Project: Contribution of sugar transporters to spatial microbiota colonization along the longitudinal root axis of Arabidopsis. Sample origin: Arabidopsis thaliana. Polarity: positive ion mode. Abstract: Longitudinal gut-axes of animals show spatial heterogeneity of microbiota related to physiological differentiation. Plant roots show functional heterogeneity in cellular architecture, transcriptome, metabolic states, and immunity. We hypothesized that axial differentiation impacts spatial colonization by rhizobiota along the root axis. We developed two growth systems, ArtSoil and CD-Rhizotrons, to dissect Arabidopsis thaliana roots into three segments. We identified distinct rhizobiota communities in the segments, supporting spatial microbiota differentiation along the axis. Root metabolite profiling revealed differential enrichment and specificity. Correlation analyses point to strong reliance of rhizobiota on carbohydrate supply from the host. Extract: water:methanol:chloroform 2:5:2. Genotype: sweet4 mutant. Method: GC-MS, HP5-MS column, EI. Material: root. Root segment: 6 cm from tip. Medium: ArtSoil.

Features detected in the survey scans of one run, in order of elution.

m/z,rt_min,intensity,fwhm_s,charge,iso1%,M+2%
97.0,20.01,4.7e3,2,-,-,-
95.1,20.01,4.1e3,2,-,-,-
98.0,20.01,3.6e3,2,-,-,-
139.1,20.01,3.3e3,2,-,-,-
82.0,20.01,2.9e3,2,-,-,-
329.2,20.02,5.8e3,2,1,24,-
111.1,20.02,5.8e3,2,-,-,-
123.0,20.02,2.5e3,2,-,-,-
145.0,20.10,6.1e3,2,-,-,-
71.1,20.10,8.0e3,3,-,-,-
83.1,20.10,7.4e3,2,-,-,-
213.1,20.10,6.8e3,2,1,22,-
98.1,20.10,5.0e3,2,-,-,-
70.1,20.10,4.9e3,2,-,-,-
159.1,20.10,4.8e3,2,-,-,-
143.0,20.10,4.3e3,3,-,-,-
139.1,20.10,4.0e3,2,-,-,-
81.1,20.10,3.9e3,4,-,-,-
231.1,20.10,3.6e3,2,-,-,-
157.0,20.10,3.1e3,3,-,-,-
228.1,20.10,2.9e3,2,-,-,-
171.0,20.10,2.7e3,2,-,-,-
201.1,20.10,1.3e4,2,1,20,-
313.2,20.10,1.0e4,2,1,28,-
329.2,20.10,8.5e3,2,1,31,-
97.1,20.10,6.9e3,2,-,-,-
85.1,20.10,5.9e3,3,-,-,-
132.0,20.10,5.6e3,3,-,-,-
113.0,20.10,4.6e3,2,-,-,-
109.1,20.10,3.9e3,3,-,-,-
156.1,20.10,3.8e3,3,-,-,-
229.1,20.10,3.6e3,2,-,-,-
173.0,20.10,3.6e3,2,-,-,-
84.0,20.10,3.5e3,3,-,-,-
246.1,20.10,3.4e3,2,-,-,-
82.0,20.10,3.2e3,2,-,-,-
123.0,20.10,2.8e3,2,-,-,-
297.2,20.10,2.7e3,2,1,29,-
469.4,20.10,2.7e3,2,1,46,19
215.0,20.10,2.4e3,3,-,-,-
